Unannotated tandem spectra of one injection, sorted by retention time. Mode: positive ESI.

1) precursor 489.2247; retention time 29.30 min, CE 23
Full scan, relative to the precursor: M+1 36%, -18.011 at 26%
|#|m/z|Relative intensity|
|---:|---:|---:|
|1|489.225|100|
|2|400.983|8|
|3|156.951|6|
|4|83.000|6|
|5|185.038|6|

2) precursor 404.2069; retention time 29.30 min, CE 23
|#|m/z|Relative intensity|
|---:|---:|---:|
|1|313.762|100|
|2|173.331|91|
|3|56.091|81|
|4|82.445|80|
|5|109.737|77|
|6|75.393|76|
|7|62.967|75|
|8|159.980|73|
|9|104.404|66|

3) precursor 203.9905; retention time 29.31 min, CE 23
|#|m/z|Relative intensity|
|---:|---:|---:|
|1|203.991|100|
|2|99.060|16|
|3|155.094|15|

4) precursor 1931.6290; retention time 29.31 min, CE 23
|#|m/z|Relative intensity|
|---:|---:|---:|
|1|215.951|100|
|2|260.466|92|
|3|441.099|91|
|4|646.212|91|
|5|639.285|87|
|6|745.727|85|
|7|367.170|78|

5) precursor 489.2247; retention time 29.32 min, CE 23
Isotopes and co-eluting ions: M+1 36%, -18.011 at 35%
|#|m/z|Relative intensity|
|---:|---:|---:|
|1|276.148|100|
|2|465.908|98|
|3|68.069|91|
|4|72.931|88|
|5|185.813|87|
|6|63.906|82|
|7|86.965|82|
|8|170.810|81|
|9|97.055|75|
|10|352.019|71|

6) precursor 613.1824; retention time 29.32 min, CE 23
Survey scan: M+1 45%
|#|m/z|Relative intensity|
|---:|---:|---:|
|1|358.067|100|
|2|356.070|91|
|3|357.068|89|
|4|469.698|43|
|5|514.084|42|
|6|452.160|42|
|7|176.022|38|

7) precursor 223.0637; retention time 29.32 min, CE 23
|#|m/z|Relative intensity|
|---:|---:|---:|
|1|223.064|100|
|2|103.925|13|
|3|219.069|13|
|4|84.059|12|
|5|58.959|11|
|6|213.995|10|

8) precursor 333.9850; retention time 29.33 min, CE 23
|#|m/z|Relative intensity|
|---:|---:|---:|
|1|204.027|100|
|2|266.625|65|
|3|66.581|63|
|4|163.453|59|
|5|87.460|57|
|6|78.507|56|
|7|270.539|56|
|8|78.920|56|
|9|281.558|54|
|10|171.491|54|
|11|79.316|52|
|12|78.951|52|
|13|82.409|48|

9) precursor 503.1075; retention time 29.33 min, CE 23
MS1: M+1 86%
|#|m/z|Relative intensity|
|---:|---:|---:|
|1|299.062|100|
|2|415.037|62|
|3|281.051|35|
|4|359.029|31|
|5|167.055|22|
|6|360.343|18|
|7|90.024|16|
|8|247.751|16|
|9|142.052|15|
|10|281.335|14|
|11|101.138|14|
|12|96.131|14|
|13|312.308|13|
|14|327.777|13|

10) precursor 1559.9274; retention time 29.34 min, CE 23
|#|m/z|Relative intensity|
|---:|---:|---:|
|1|682.729|100|
|2|1340.808|100|
|3|184.665|94|
|4|772.436|93|
|5|207.650|92|
|6|157.772|91|
|7|647.744|85|
|8|711.188|84|

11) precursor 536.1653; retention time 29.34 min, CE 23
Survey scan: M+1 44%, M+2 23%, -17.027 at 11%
|#|m/z|Relative intensity|
|---:|---:|---:|
|1|299.061|100|
|2|415.037|37|
|3|503.107|34|
|4|281.051|21|
|5|490.882|16|
|6|488.373|16|

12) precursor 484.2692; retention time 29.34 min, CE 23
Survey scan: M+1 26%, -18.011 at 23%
|#|m/z|Relative intensity|
|---:|---:|---:|
|1|484.276|100|
|2|66.298|67|
|3|172.673|61|
|4|52.663|54|
|5|108.598|54|
|6|206.254|54|
|7|370.137|53|
|8|177.365|50|

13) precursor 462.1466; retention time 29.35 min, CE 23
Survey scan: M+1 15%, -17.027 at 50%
|#|m/z|Relative intensity|
|---:|---:|---:|
|1|279.167|100|
|2|448.996|76|
|3|274.053|75|
|4|326.977|74|
|5|70.883|68|

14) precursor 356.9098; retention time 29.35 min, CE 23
|#|m/z|Relative intensity|
|---:|---:|---:|
|1|287.007|100|
|2|89.979|83|
|3|166.983|75|
|4|266.113|71|
|5|90.922|70|
|6|352.397|70|
|7|104.054|68|

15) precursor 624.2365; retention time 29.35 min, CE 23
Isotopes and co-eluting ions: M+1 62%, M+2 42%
|#|m/z|Relative intensity|
|---:|---:|---:|
|1|295.103|100|
|2|369.123|85|
|3|239.095|76|
|4|599.841|76|
|5|485.962|75|
|6|152.007|73|
|7|323.691|69|
|8|82.049|68|

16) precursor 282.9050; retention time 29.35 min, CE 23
|#|m/z|Relative intensity|
|---:|---:|---:|
|1|138.832|100|
|2|188.818|89|

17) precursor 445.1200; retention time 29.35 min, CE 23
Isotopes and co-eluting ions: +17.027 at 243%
|#|m/z|Relative intensity|
|---:|---:|---:|
|1|359.029|100|
|2|149.577|43|
|3|58.455|43|
|4|61.729|41|
|5|160.400|40|
|6|192.323|40|
|7|336.142|39|
|8|80.760|39|
|9|222.290|37|
|10|216.314|37|
|11|258.444|37|
|12|95.588|36|
|13|158.656|36|
|14|73.488|36|

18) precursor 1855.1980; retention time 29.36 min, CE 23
|#|m/z|Relative intensity|
|---:|---:|---:|
|1|805.263|100|
|2|357.946|100|
|3|370.222|95|
|4|262.238|94|
|5|206.546|90|
|6|256.527|87|
|7|562.926|87|
|8|305.404|86|
|9|192.359|85|
|10|277.983|85|

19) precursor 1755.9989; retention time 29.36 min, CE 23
|#|m/z|Relative intensity|
|---:|---:|---:|
|1|203.085|100|
|2|983.112|36|
|3|548.721|35|
|4|161.814|34|
|5|920.496|33|

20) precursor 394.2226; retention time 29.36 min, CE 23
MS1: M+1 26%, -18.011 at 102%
|#|m/z|Relative intensity|
|---:|---:|---:|
|1|245.032|100|
|2|384.310|98|
|3|209.927|98|
|4|275.814|92|
|5|305.243|92|
|6|84.929|91|
|7|375.046|89|
|8|271.328|86|
|9|96.999|85|
|10|88.978|85|

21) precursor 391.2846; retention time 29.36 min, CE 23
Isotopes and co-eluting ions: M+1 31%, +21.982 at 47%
|#|m/z|Relative intensity|
|---:|---:|---:|
|1|133.914|100|
|2|307.805|92|
|3|184.839|83|
|4|62.078|80|

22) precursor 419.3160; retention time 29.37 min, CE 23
|#|m/z|Relative intensity|
|---:|---:|---:|
|1|75.231|100|
|2|289.195|89|
|3|86.163|89|
|4|90.101|81|
|5|115.330|76|
|6|63.756|74|
|7|204.450|73|
|8|116.088|70|
|9|97.755|70|

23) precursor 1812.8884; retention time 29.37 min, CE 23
|#|m/z|Relative intensity|
|---:|---:|---:|
|1|539.042|100|
|2|233.511|98|
|3|1712.667|97|
|4|274.026|96|
|5|933.218|94|
|6|1750.768|92|
|7|282.086|92|
|8|768.513|91|
|9|1276.440|90|
|10|641.024|87|
|11|196.666|86|
|12|232.328|85|
|13|191.269|83|
|14|234.533|83|

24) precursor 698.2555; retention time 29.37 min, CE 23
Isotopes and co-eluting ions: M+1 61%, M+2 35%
|#|m/z|Relative intensity|
|---:|---:|---:|
|1|295.103|100|
|2|239.095|32|
|3|221.084|30|
|4|369.122|27|
|5|239.002|19|
|6|523.467|18|

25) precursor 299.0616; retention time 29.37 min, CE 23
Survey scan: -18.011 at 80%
|#|m/z|Relative intensity|
|---:|---:|---:|
|1|299.062|100|
|2|192.393|44|
|3|56.703|42|
|4|66.166|42|
|5|96.754|41|
|6|231.165|40|
|7|66.396|38|
|8|61.862|36|
|9|68.157|35|

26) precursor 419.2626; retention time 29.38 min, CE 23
|#|m/z|Relative intensity|
|---:|---:|---:|
|1|248.288|100|
|2|359.304|78|
|3|58.048|77|
|4|215.875|72|

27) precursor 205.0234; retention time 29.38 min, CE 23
|#|m/z|Relative intensity|
|---:|---:|---:|
|1|205.023|100|
|2|88.978|18|
|3|85.039|10|
|4|140.136|9|
|5|94.882|9|
|6|179.059|9|
|7|71.889|9|

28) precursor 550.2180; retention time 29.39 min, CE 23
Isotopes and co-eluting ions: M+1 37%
|#|m/z|Relative intensity|
|---:|---:|---:|
|1|202.066|100|
|2|277.142|58|
|3|75.318|56|
|4|180.235|51|
|5|223.901|50|
|6|147.738|48|
|7|60.099|47|
|8|74.814|46|

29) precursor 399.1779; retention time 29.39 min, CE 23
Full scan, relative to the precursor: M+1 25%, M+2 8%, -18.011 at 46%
|#|m/z|Relative intensity|
|---:|---:|---:|
|1|399.178|100|
|2|338.876|3|
|3|69.940|2|
|4|104.894|2|
|5|172.189|2|
|6|242.906|2|
|7|74.908|2|

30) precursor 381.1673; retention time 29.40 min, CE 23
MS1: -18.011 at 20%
|#|m/z|Relative intensity|
|---:|---:|---:|
|1|381.167|100|
|2|53.450|7|
|3|102.503|6|
|4|132.978|6|
|5|51.959|6|
|6|224.358|6|
|7|52.603|6|
|8|57.159|6|
|9|228.418|6|
|10|58.763|5|

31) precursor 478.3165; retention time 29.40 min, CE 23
|#|m/z|Relative intensity|
|---:|---:|---:|
|1|202.065|100|
|2|82.097|63|
|3|176.819|60|
|4|200.182|53|
|5|323.955|52|
|6|476.004|52|
|7|216.196|51|
|8|296.770|47|

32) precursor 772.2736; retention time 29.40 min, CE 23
|#|m/z|Relative intensity|
|---:|---:|---:|
|1|239.095|100|
|2|442.734|90|
|3|107.967|77|
|4|179.824|75|
|5|285.758|73|
|6|433.444|72|
|7|228.791|71|
|8|213.893|71|

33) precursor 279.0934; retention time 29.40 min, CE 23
|#|m/z|Relative intensity|
|---:|---:|---:|
|1|279.093|100|
|2|203.778|20|
|3|122.011|19|
|4|169.076|19|
|5|53.940|18|

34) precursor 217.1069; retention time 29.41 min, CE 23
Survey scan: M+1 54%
|#|m/z|Relative intensity|
|---:|---:|---:|
|1|217.106|100|
|2|155.070|23|
|3|120.092|15|
|4|146.160|15|
|5|72.877|15|

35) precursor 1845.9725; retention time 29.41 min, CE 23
|#|m/z|Relative intensity|
|---:|---:|---:|
|1|1548.703|100|
|2|823.763|89|
|3|247.264|88|
|4|597.570|88|
|5|628.893|83|
|6|439.541|72|
|7|410.653|69|

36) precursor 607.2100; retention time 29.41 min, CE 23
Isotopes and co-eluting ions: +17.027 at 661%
|#|m/z|Relative intensity|
|---:|---:|---:|
|1|295.102|100|
|2|206.288|93|
|3|202.807|92|
|4|386.519|92|
|5|97.132|89|
|6|419.577|89|
|7|95.836|83|
|8|126.623|81|
|9|90.325|79|
|10|65.497|77|
|11|82.809|77|

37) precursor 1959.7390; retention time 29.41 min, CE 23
|#|m/z|Relative intensity|
|---:|---:|---:|
|1|1133.830|100|
|2|638.286|99|
|3|186.449|98|
|4|248.252|97|
|5|351.896|94|
|6|232.060|83|
|7|180.344|81|

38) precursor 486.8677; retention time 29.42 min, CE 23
|#|m/z|Relative intensity|
|---:|---:|---:|
|1|57.011|100|
|2|113.949|97|
|3|465.740|87|
|4|109.878|83|
|5|355.426|81|

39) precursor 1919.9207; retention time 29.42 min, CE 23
|#|m/z|Relative intensity|
|---:|---:|---:|
|1|451.156|100|
|2|1594.665|99|
|3|1464.648|97|
|4|1737.868|93|
|5|877.389|91|
|6|160.999|91|
|7|210.226|90|
|8|185.542|89|
|9|189.766|81|
|10|257.984|77|

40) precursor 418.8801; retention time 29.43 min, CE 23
|#|m/z|Relative intensity|
|---:|---:|---:|
|1|203.085|100|
|2|69.050|23|
|3|350.892|23|
|4|68.592|22|
|5|77.192|21|

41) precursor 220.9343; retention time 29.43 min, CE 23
|#|m/z|Relative intensity|
|---:|---:|---:|
|1|90.977|100|
|2|57.013|17|
|3|136.047|15|

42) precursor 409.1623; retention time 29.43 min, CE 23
|#|m/z|Relative intensity|
|---:|---:|---:|
|1|409.162|100|
|2|318.794|32|
|3|93.900|24|
|4|118.906|23|
|5|233.804|21|
|6|156.897|18|

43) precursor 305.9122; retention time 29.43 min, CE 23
|#|m/z|Relative intensity|
|---:|---:|---:|
|1|114.406|100|
|2|286.895|96|
|3|188.285|85|
|4|117.804|83|
|5|288.520|81|
|6|57.629|81|
|7|234.585|80|
|8|63.585|74|

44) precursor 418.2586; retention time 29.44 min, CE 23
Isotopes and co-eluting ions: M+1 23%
|#|m/z|Relative intensity|
|---:|---:|---:|
|1|350.894|100|
|2|413.997|79|
|3|111.970|77|
|4|406.845|76|
|5|327.261|75|
|6|335.902|73|
|7|405.477|70|

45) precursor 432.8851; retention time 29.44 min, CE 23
|#|m/z|Relative intensity|
|---:|---:|---:|
|1|68.876|100|
|2|173.719|99|
|3|360.726|97|
|4|103.770|93|
|5|149.888|91|
|6|50.872|90|
|7|84.835|87|
|8|51.503|86|
|9|63.606|86|
|10|90.477|81|
|11|55.545|78|

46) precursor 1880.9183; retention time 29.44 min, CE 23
|#|m/z|Relative intensity|
|---:|---:|---:|
|1|532.346|100|
|2|320.853|92|
|3|778.609|90|
|4|271.433|90|
|5|460.910|81|
|6|682.986|80|
|7|950.502|79|
|8|159.052|77|
|9|362.913|77|
|10|159.668|76|

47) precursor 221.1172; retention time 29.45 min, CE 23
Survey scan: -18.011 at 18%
|#|m/z|Relative intensity|
|---:|---:|---:|
|1|221.117|100|
|2|90.977|35|
|3|159.860|6|
|4|96.947|6|

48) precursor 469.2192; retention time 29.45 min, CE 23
|#|m/z|Relative intensity|
|---:|---:|---:|
|1|469.221|100|
|2|119.142|32|
|3|391.990|30|
|4|427.503|29|
|5|223.083|28|
|6|130.832|27|
|7|128.026|27|

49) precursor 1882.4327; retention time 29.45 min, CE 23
|#|m/z|Relative intensity|
|---:|---:|---:|
|1|202.066|100|
|2|281.542|58|
|3|1735.452|57|
|4|1224.659|52|
|5|164.709|50|
|6|209.123|49|
|7|353.902|48|
|8|668.292|47|
|9|179.119|47|
|10|207.655|45|
|11|164.139|44|
|12|237.476|44|
|13|254.604|44|
|14|156.580|42|

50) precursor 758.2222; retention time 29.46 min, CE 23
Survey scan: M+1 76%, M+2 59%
|#|m/z|Relative intensity|
|---:|---:|---:|
|1|299.062|100|
|2|429.089|54|
|3|503.107|52|
|4|355.070|43|
|5|415.036|42|
|6|359.028|37|
|7|281.051|32|
|8|239.095|21|
|9|221.084|13|
|10|758.229|8|
|11|341.020|8|
|12|225.043|7|
|13|149.045|7|
|14|167.055|7|

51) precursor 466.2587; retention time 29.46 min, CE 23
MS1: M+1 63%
|#|m/z|Relative intensity|
|---:|---:|---:|
|1|202.066|100|
|2|463.300|58|
|3|219.979|58|
|4|264.846|54|
|5|58.016|52|
|6|450.876|50|
|7|133.850|47|

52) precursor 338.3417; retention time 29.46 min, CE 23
|#|m/z|Relative intensity|
|---:|---:|---:|
|1|338.342|100|
|2|262.100|43|
|3|297.289|41|
|4|67.921|39|

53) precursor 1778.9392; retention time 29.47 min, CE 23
|#|m/z|Relative intensity|
|---:|---:|---:|
|1|1020.205|100|
|2|329.597|99|
|3|429.958|94|
|4|363.886|93|
|5|349.287|91|
|6|174.180|90|
|7|306.760|84|
|8|893.057|82|

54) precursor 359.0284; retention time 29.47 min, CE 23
|#|m/z|Relative intensity|
|---:|---:|---:|
|1|181.167|100|
|2|88.978|87|
|3|101.910|68|
|4|121.027|64|

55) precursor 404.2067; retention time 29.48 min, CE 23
|#|m/z|Relative intensity|
|---:|---:|---:|
|1|176.202|100|
|2|284.182|94|
|3|188.151|92|
|4|210.990|92|
|5|138.876|89|
|6|242.938|88|
|7|376.955|80|
|8|108.867|77|

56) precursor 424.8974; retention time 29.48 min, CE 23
|#|m/z|Relative intensity|
|---:|---:|---:|
|1|190.878|100|
|2|188.242|97|
|3|195.032|91|
|4|259.940|91|

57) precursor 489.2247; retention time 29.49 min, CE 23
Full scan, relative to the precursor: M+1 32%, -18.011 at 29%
|#|m/z|Relative intensity|
|---:|---:|---:|
|1|489.224|100|
|2|228.957|6|
|3|362.764|6|
|4|230.164|6|
|5|211.127|6|
|6|274.889|5|

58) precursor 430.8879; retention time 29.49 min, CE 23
|#|m/z|Relative intensity|
|---:|---:|---:|
|1|361.027|100|
|2|359.029|83|
|3|360.028|79|
|4|343.015|75|
|5|328.257|54|
|6|379.135|52|
|7|330.157|50|
|8|58.013|46|

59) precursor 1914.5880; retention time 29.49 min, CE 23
|#|m/z|Relative intensity|
|---:|---:|---:|
|1|746.557|100|
|2|1450.719|97|
|3|1038.039|95|
|4|915.356|89|
|5|1114.949|88|
|6|1713.133|84|
|7|189.407|78|
|8|631.308|75|
|9|815.883|74|
|10|602.433|72|
|11|320.405|70|
|12|166.037|69|
|13|152.620|68|

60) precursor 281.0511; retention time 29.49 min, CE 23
|#|m/z|Relative intensity|
|---:|---:|---:|
|1|281.052|100|
|2|154.146|45|
|3|108.264|42|
|4|111.497|40|
|5|73.401|38|
|6|53.581|36|
|7|100.590|35|
|8|89.593|33|

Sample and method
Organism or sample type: Homo sapiens
Instrument: Thermo Orbitrap Exploris 240
Study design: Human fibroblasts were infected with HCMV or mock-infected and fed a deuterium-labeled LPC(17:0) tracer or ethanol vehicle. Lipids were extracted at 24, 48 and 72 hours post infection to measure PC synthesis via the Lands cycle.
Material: cultured fibroblast cells
Time: 72 hours post infection
Strain: HFF-hTERT fibroblasts
Treatment: mock infection
Title: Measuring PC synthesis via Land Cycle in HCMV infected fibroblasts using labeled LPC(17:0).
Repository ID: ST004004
